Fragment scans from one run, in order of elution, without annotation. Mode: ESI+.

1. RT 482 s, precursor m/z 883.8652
m/e        int
---------------------
880.6097   100
880.9498   70
880.2795   53
861.2631   52
861.5997   52
860.9326   44
883.8650   38
861.9338   36
881.2822   32
869.3544   22
881.6118   19
869.6033   17
869.8545   17
840.5901   11
880.3660   10
862.2736   8
870.1053   8
840.8348   8

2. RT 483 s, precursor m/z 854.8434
m/e        int
---------------------
854.8440   100
840.3345   16
851.2498   14
840.5888   12
525.3481   10
851.5800   9
186.0980   9
409.2561   8
467.3006   8
532.3532   8
687.4448   7
186.9707   7
852.5892   7
670.4498   6
812.3005   6
840.0843   6
268.9853   6
496.3221   6

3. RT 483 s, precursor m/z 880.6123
m/e        int
---------------------
880.6157   100
860.9314   65
861.2672   50
861.5956   43
861.9354   20
876.6098   15
840.0864   14
862.2669   13
869.6064   12
876.9585   11
865.8474   9
228.9647   9
840.3318   7
840.5836   7
869.1029   6
837.8143   6
838.3216   6
877.2866   6

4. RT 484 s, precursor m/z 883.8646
m/e        int
---------------------
880.6138   100
880.9504   69
861.2659   62
880.2764   59
860.9274   53
861.6031   50
881.2786   43
883.8644   38
861.9386   28
869.6047   23
869.1056   17
869.3507   17
881.6184   15
881.9548   12
869.8489   11
880.3668   10
862.2648   9
880.8729   8

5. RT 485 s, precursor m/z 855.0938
m/e        int
---------------------
855.0930   100
840.5807   11
812.5486   10
612.4134   9
853.5802   9
851.5788   8
409.2581   7
812.8079   7
812.3000   7
851.2401   7
816.0671   7
438.2777   6
583.3859   6
757.5133   6
840.8393   6
467.3045   6
493.3260   6
687.4479   6

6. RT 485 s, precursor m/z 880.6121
m/e        int
---------------------
880.6105   100
860.9280   67
861.2655   49
861.6044   31
861.9350   15
869.3528   13
840.3300   8
840.5819   7
862.2636   6
838.3165   6
228.9636   6
841.0747   6
840.8358   6
876.6075   6
869.8548   5
838.0700   5
866.1003   5
467.3042   5

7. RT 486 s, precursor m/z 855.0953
m/e        int
---------------------
855.0943   100
852.5806   15
840.3386   10
812.5571   9
840.5952   9
851.2456   9
812.2942   9
816.5597   9
583.3846   8
554.3682   8
117.0561   8
852.8226   8
371.2340   7
467.2964   7
473.9679   7
496.3258   7
853.5455   7
851.5892   7

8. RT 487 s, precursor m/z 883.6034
m/e        int
---------------------
880.6135   100
880.9479   66
880.2775   61
861.6001   56
861.2642   54
860.9307   45
881.2800   34
881.6161   27
861.9340   26
869.6064   18
883.6161   16
869.3588   16
880.3600   14
879.9454   12
869.8599   11
862.2686   11
840.3315   10
840.5854   8

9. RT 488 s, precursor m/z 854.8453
m/e        int
---------------------
854.8474   100
840.3312   12
840.5809   12
851.5805   10
840.0869   10
837.8048   9
687.4429   9
409.2618   8
852.5740   8
812.5518   8
583.3904   7
812.2981   7
838.0666   7
496.3294   7
812.0383   7
851.9826   6
467.3008   6
228.9650   6

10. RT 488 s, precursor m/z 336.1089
m/e        int
---------------------
336.1094   100
104.9565   84
186.9720   23
90.9389    10
172.9536   9
254.9654   7
176.0393   7
175.0053   5
184.8641   4

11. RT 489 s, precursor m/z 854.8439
m/e        int
---------------------
854.8441   100
496.3239   12
687.4436   12
670.9612   11
840.5792   11
438.2800   11
175.1074   10
157.0926   10
186.0990   9
838.0684   9
812.2977   9
816.5616   9
852.3349   9
493.3165   9
838.5959   8
512.6663   8
840.3403   8
816.0677   8

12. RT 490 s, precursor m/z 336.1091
m/e        int
---------------------
104.9561   100
336.1079   73
186.9694   17
172.9533   9
184.8660   6
308.0794   5
175.0076   5
176.0441   3

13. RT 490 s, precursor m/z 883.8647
m/e        int
---------------------
880.6113   100
880.2764   67
880.9471   63
861.2676   62
861.5975   59
860.9285   55
881.2829   39
883.8661   30
861.9323   27
881.6157   21
869.3531   20
869.5992   15
862.2643   11
869.8575   10
869.1055   8
840.5859   7
838.0652   6
865.8520   6

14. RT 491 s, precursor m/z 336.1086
m/e        int
---------------------
104.9561   100
336.1087   98
186.9707   29
184.8650   10
172.9534   8
254.9608   6
175.0106   4

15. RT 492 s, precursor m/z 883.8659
m/e        int
---------------------
880.6116   100
880.9454   72
861.2672   58
880.2797   52
860.9325   48
861.5996   44
881.2809   35
883.8691   31
861.9319   27
881.6212   24
869.6082   15
869.3521   14
869.8568   14
862.2656   12
879.9398   11
869.0995   11
880.3574   11
881.9489   10

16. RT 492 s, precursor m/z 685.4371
m/e        int
---------------------
685.4367   100

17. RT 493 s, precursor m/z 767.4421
m/e        int
---------------------
685.4366   100
686.4410   43
687.4441   13
102.0918   8

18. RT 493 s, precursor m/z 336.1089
m/e        int
---------------------
104.9556   100
336.1084   97
186.9696   14
176.0386   9
308.0738   7
172.9542   6
90.9391    5
184.8631   5

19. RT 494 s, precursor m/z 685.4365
m/e        int
---------------------
685.4363   100

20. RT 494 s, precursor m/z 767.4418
m/e        int
---------------------
685.4363   100
686.4391   51
687.4413   11
102.0914   10

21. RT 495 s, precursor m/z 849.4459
m/e        int
---------------------
685.4365   100
686.4395   48
687.4430   11
186.9705   5
104.9559   4

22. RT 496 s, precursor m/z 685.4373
m/e        int
---------------------
685.4362   100

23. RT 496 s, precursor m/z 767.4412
m/e        int
---------------------
685.4367   100
686.4399   53
687.4417   11
102.0912   8

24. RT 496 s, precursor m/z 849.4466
m/e        int
---------------------
685.4363   100
686.4399   47
687.4439   11
104.9554   4
688.4465   3

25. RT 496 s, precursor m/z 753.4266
m/e        int
---------------------
685.4365   100
686.4394   47
687.4454   12
88.0724    7

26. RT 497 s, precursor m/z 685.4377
m/e        int
---------------------
685.4371   100

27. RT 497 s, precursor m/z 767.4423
m/e        int
---------------------
685.4370   100
686.4402   52
687.4434   12
102.0911   6

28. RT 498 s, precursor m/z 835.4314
m/e        int
---------------------
685.4362   100
686.4396   49
687.4418   10

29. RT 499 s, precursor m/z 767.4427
m/e        int
---------------------
685.4367   100
686.4409   50
687.4442   12
102.0912   8

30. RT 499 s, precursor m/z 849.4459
m/e        int
---------------------
685.4370   100
686.4398   46
687.4462   11
186.9705   4
104.9566   3

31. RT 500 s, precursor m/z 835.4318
m/e        int
---------------------
685.4366   100
686.4402   49
687.4459   12

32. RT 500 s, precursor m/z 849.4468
m/e        int
---------------------
685.4365   100
686.4421   43
687.4438   10
104.9561   4

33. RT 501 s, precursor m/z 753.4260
m/e        int
---------------------
685.4378   100
686.4411   52
687.4449   11
88.0734    5

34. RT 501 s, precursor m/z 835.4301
m/e        int
---------------------
685.4370   100
686.4401   51
687.4446   10

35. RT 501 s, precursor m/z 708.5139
m/e        int
---------------------
551.3260   100
495.2629   84
607.3908   80
552.3321   51
663.4564   49
608.3962   42
496.2639   31
664.4578   28
439.1958   22
609.3998   9
497.2683   8
553.3353   7
665.4633   6
440.1972   3
705.4774   3

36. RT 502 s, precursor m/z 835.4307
m/e        int
---------------------
685.4363   100
686.4399   52
687.4454   10

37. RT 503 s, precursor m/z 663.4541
m/e        int
---------------------
495.2600   100
551.3239   53
496.2650   37
439.1968   36
552.3292   27
607.3867   20
440.2030   12
383.1323   10
608.4018   8
663.4639   8
497.2660   6
553.3321   4

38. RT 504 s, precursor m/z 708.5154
m/e        int
---------------------
495.2624   100
551.3250   91
607.3914   75
663.4532   54
608.3912   37
552.3297   31
496.2650   28
664.4572   22
439.1973   20
609.4011   9
497.2688   7
440.1998   6
104.9548   4
553.3316   4
665.4801   3

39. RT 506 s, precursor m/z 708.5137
m/e        int
---------------------
495.2620   100
551.3255   97
607.3904   76
663.4553   41
552.3285   34
608.3957   32
496.2670   32
439.1997   21
664.4606   19
553.3317   10
497.2644   7
609.3972   7
665.4591   7
383.1322   4

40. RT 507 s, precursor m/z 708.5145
m/e        int
---------------------
495.2627   100
551.3258   82
607.3916   74
663.4542   47
608.3989   42
552.3329   31
664.4575   30
496.2647   29
439.1973   14
553.3324   8
497.2690   8
440.2019   6
665.4654   5
104.9575   5
609.4034   5
705.3767   3

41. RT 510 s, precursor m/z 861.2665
m/e        int
---------------------
861.2661   100
525.3430   3
554.3691   3
840.3270   2
467.3090   2
496.3280   2
380.2393   2
583.8884   2
840.5861   2
686.4388   2
757.5184   1
641.4278   1
699.4825   1
505.3331   1
670.4557   1
583.3882   1
313.1791   1
467.8073   1

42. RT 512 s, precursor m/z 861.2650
m/e        int
---------------------
861.2646   100
496.3231   3
380.2350   3
467.3023   3
840.5828   2
840.3314   2
853.5889   2
409.2567   2
157.0746   2
840.8332   2
117.0579   2
80.9902    2
438.2798   2
554.8712   2
525.8552   2
583.8981   2
389.2432   2
583.3975   2

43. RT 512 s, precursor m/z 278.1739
m/e        int
---------------------
191.0622   100
218.0869   60
233.1124   56
117.0354   55
205.0779   47
91.0158    46
155.0568   44
105.0337   40
203.0632   39
178.0531   32
179.0599   31
192.0679   27
278.1739   25
204.0695   21
129.0377   19
193.0773   19
115.0204   15
141.0392   12

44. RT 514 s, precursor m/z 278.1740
m/e        int
---------------------
191.0622   100
218.0867   83
233.1122   64
205.0775   59
117.0354   54
105.0338   47
155.0563   41
179.0594   33
278.1729   30
178.0510   29
203.0608   27
204.0698   25
192.0676   24
129.0371   24
91.0154    23
234.1175   17
193.0765   16
115.0210   14

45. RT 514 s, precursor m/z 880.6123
m/e        int
---------------------
880.6136   100
860.9301   29
861.2640   28
861.5975   18
861.9348   9
869.6190   8
840.5876   6
438.2822   5
217.0829   5
838.5714   5
525.3525   4
862.2755   4
467.3013   3
380.2396   3
728.9948   3
876.6135   3
869.8495   3
685.4442   3

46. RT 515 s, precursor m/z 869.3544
m/e        int
---------------------
869.3536   100
855.0922   30
866.1004   28
854.8409   24
855.3408   20
866.3529   20
865.8530   16
854.5955   16
855.5889   10
685.4302   8
867.0922   8
827.3120   8
865.6088   7
826.8126   7
474.3088   7
532.3555   6
827.0605   6
454.9615   6

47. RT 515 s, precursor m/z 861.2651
m/e        int
---------------------
861.2655   100
840.5823   3
467.3031   3
525.3420   3
438.2791   2
175.1064   2
612.4120   2
554.3715   2
641.4267   2
467.7994   2
525.8514   2
496.3230   1
380.7346   1
583.3886   1
670.4593   1
819.8096   1
816.0558   1
685.4365   1

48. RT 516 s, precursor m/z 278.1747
m/e        int
---------------------
191.0613   100
218.0877   85
233.1122   79
105.0341   60
117.0362   51
205.0785   47
155.0574   41
179.0587   32
192.0661   29
91.0162    29
278.1752   28
203.0640   25
204.0714   24
178.0520   22
129.0369   20
115.0202   12
234.1130   12
219.0921   11

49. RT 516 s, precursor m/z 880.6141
m/e        int
---------------------
880.6136   100
861.5968   26
861.2670   23
860.9331   19
869.6046   7
840.5754   6
467.3051   6
217.0827   5
861.9408   5
685.4434   4
217.0480   4
583.8915   4
438.2865   4
474.3120   3
840.8337   3
840.3375   3
862.6136   3
380.2359   3

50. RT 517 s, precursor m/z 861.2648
m/e        int
---------------------
861.2642   100
438.2779   2
554.8734   2
612.4153   2
816.5568   2
840.8321   2
496.3239   2
840.3386   2
467.3044   2
438.7849   2
841.0865   1
525.3586   1
186.9737   1
699.4787   1
582.3775   1
583.3844   1
273.1709   1
380.7448   1

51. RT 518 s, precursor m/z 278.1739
m/e        int
---------------------
191.0611   100
233.1123   71
117.0351   61
105.0345   60
218.0861   60
205.0776   50
155.0551   48
91.0157    37
179.0589   36
178.0520   36
203.0626   35
278.1715   34
204.0706   30
193.0764   23
192.0661   22
129.0374   20
217.0769   17
115.0203   11

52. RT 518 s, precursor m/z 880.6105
m/e        int
---------------------
880.6121   100
861.2640   33
861.6008   20
860.9324   19
861.9387   6
525.3445   5
869.3522   5
496.3235   5
685.4348   5
840.0945   4
840.3265   4
862.2688   4
699.4777   4
816.0609   3
409.2616   3
447.2870   3
865.8517   3
438.2771   3

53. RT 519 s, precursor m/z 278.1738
m/e        int
---------------------
191.0616   100
233.1125   81
218.0864   74
117.0355   66
205.0773   60
105.0341   55
204.0688   47
203.0621   42
155.0558   42
278.1737   37
178.0525   36
179.0591   35
129.0358   34
192.0680   29
91.0156    27
193.0754   21
234.1145   17
217.0771   10

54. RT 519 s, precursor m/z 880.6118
m/e        int
---------------------
880.6130   100
861.2652   28
861.5961   19
860.9337   17
861.9338   11
869.1006   6
838.0698   5
869.6069   5
840.3240   5
869.3580   5
870.0977   5
409.2620   4
583.3925   4
512.6693   4
496.3237   4
869.8688   4
583.9004   3
878.5988   3

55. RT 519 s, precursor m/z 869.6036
m/e        int
---------------------
869.5997   100
854.8422   28
855.0986   25
866.3429   18
865.8499   15
854.6004   13
685.4401   12
855.5972   11
855.3416   11
866.1012   10
787.0364   10
866.5944   9
571.0376   9
551.3655   9
532.0190   9
827.0476   8
493.3259   6
467.3033   6

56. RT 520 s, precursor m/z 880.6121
m/e        int
---------------------
880.6143   100
861.2686   23
860.9333   21
861.5975   11
861.9312   7
869.3554   5
869.6063   5
583.3887   5
862.2673   4
838.0684   4
217.0490   4
217.0828   4
525.3435   3
554.3718   3
685.4421   3
840.3267   3
869.1016   3
371.2293   3

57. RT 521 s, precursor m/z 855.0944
m/e        int
---------------------
855.0957   100
852.5775   13
554.3639   11
525.3488   11
496.3252   9
685.4338   9
853.5842   8
496.8271   8
670.4573   8
438.2792   7
409.2591   7
687.4487   7
641.4363   7
699.4722   7
757.5251   7
583.3911   7
512.6716   6
380.2422   6

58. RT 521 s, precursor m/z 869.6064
m/e        int
---------------------
869.6041   100
855.0904   29
854.8438   20
855.3399   18
866.3526   13
854.5930   11
865.8458   10
866.0939   10
866.5909   8
612.4142   8
512.6678   8
493.3250   6
845.0858   6
685.4401   6
865.9170   6
855.6010   5
474.3175   5
493.6575   5

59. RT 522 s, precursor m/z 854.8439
m/e        int
---------------------
854.8434   100
852.5775   11
687.4409   9
728.4962   9
467.2976   7
852.3311   7
409.2560   7
612.4042   7
583.8943   7
554.3696   7
532.3526   6
816.0558   6
699.9833   6
447.2857   6
728.9985   6
852.8445   5
438.2806   5
686.4366   5

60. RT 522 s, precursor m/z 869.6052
m/e        int
---------------------
869.6039   100
854.8445   25
855.0923   19
866.1083   18
855.5956   17
866.3527   16
865.8466   15
855.3401   14
866.5926   12
854.5895   11
512.6749   9
728.9957   8
827.3124   8
629.0851   7
525.3505   7
855.8511   7
493.6594   7
493.3267   7

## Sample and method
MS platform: impact HD
Run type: pooled QC
Data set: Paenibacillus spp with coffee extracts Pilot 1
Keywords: Paenibacillus, Coffee
MassIVE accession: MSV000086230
